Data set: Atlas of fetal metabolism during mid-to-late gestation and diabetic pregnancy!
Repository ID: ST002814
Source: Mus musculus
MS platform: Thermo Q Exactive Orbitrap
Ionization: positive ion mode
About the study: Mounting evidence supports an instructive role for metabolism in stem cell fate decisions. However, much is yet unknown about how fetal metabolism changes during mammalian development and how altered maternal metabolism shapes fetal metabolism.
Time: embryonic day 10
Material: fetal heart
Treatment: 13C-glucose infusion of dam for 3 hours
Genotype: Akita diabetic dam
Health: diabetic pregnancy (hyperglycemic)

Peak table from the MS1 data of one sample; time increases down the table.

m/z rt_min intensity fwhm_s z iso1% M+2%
216.196 1.92 3.9e5 20 - - -
197.117 1.92 3.8e5 22 - - -
192.160 1.96 2.2e8 11 1 9 -
302.196 1.96 2.7e7 11 1 17 -
201.160 1.96 2.3e7 8 - - -
174.149 1.96 3.0e6 14 - - -
184.133 1.96 2.2e6 11 - - -
239.149 1.96 2.0e6 8 - - -
256.131 1.96 1.6e6 8 - - -
285.133 1.96 1.6e6 14 - - -
218.139 1.96 1.2e6 8 - - -
449.145 1.96 1.2e6 14 - - -
274.165 1.96 1.1e6 11 - - -
362.254 1.96 8.3e5 8 - - -
276.181 1.96 8.2e5 11 - - -
88.076 1.96 8.1e5 8 - - -
216.160 1.96 7.5e5 11 - - -
204.123 1.96 6.5e5 29 - - -
183.102 1.96 6.3e5 17 - - -
239.139 1.96 6.1e5 8 - - -
173.117 1.96 5.4e5 17 - - -
193.157 1.96 5.3e5 11 - - -
318.191 1.96 4.7e5 25 - - -
230.139 1.96 4.4e5 35 - - -
228.160 1.96 4.1e5 25 - - -
140.107 1.96 3.7e5 17 - - -
288.181 1.96 3.7e5 14 - - -
244.154 1.96 3.2e5 20 - - -
210.149 1.96 3.2e5 19 - - -
126.092 1.96 3.1e5 8 - - -
200.145 2.01 6.0e6 23 1 11 -
301.128 2.01 2.4e6 17 - - -
247.167 2.01 9.6e5 14 - - -
114.092 2.06 3.6e6 20 - - -
217.172 2.06 4.6e5 40 - - -
302.245 2.06 3.9e5 24 - - -
395.363 2.06 3.6e5 12 - - -
171.113 2.11 1.5e6 328 - - -
325.321 2.11 3.8e5 24 - - -
327.337 2.11 3.3e5 27 - - -
198.053 2.16 9.5e6 21 1 5 -
151.097 2.16 2.2e6 27 1 6 -
168.123 2.16 1.4e6 27 - - -
462.298 2.16 3.1e5 12 - - -
181.026 2.20 6.2e6 24 1 6 -
156.102 2.20 1.2e6 37 1 9 -
222.053 2.20 4.2e5 24 - - -
353.266 2.20 3.0e5 43 - - -
208.155 2.25 2.1e6 46 1 8 -
188.128 2.25 1.2e6 62 1 12 -
170.118 2.25 8.8e5 62 1 12 -
272.295 2.25 3.8e5 37 - - -
79.022 2.25 3.0e5 165 - - -
298.097 2.30 7.1e5 37 1 12 -
190.108 2.30 3.7e5 81 - - -
120.056 2.36 7.8e5 19 - - -
218.175 2.36 3.5e5 40 - - -
246.170 2.41 1.3e6 59 1 13 -
223.118 2.41 7.6e5 49 1 10 -
240.144 2.41 6.2e5 43 1 9 -
304.300 2.51 4.7e5 41 1 23 -
202.180 2.56 7.4e6 37 1 12 -
123.056 2.56 1.9e6 28 1 6 -
244.264 2.56 1.3e6 53 1 16 -
130.087 2.56 5.6e5 35 1 10 -
153.066 2.62 3.2e5 41 - - -
210.080 2.77 5.4e5 47 1 7 12
232.155 2.98 1.8e6 54 1 11 3
139.050 2.98 5.6e5 48 1 7 -
176.092 2.98 4.0e5 41 1 9 -
134.081 3.19 1.3e6 35 1 5 -
174.113 3.19 3.5e5 60 1 8 -
150.113 3.25 6.0e5 41 1 7 -
268.104 3.41 3.6e6 45 1 13 3
134.027 3.51 3.2e5 38 1 5 -
242.100 3.56 6.4e5 51 1 10 -
200.092 3.62 1.4e6 54 1 10 -
220.118 3.67 7.8e6 51 1 10 1
136.062 3.67 6.1e6 35 1 7 -
210.134 3.83 3.0e6 38 1 8 2
218.139 3.83 1.7e6 54 1 14 2
258.170 3.83 1.4e6 19 1 12 -
132.066 3.83 4.6e5 32 1 8 -
114.067 3.89 3.0e6 35 1 4 -
166.086 3.94 1.3e7 13 - - -
158.118 3.94 3.7e5 45 1 9 -
162.076 3.94 3.2e5 88 - - -
241.155 3.99 3.7e5 121 1 14 -
166.086 4.09 1.6e7 19 - - -
167.091 4.09 4.1e6 28 1 4 1
120.081 4.09 1.9e6 28 1 8 -
184.118 4.09 1.8e6 35 1 7 1
332.170 4.09 4.1e5 25 1 18 -
189.074 4.14 1.4e6 35 1 7 1
137.081 4.20 5.2e6 19 1 6 1
88.076 4.25 8.8e5 19 1 4 -
298.167 4.25 2.9e5 25 1 10 -
154.108 4.30 1.9e6 31 1 5 -
119.071 4.30 4.9e5 31 1 5 -
137.046 4.36 4.0e5 57 1 8 -
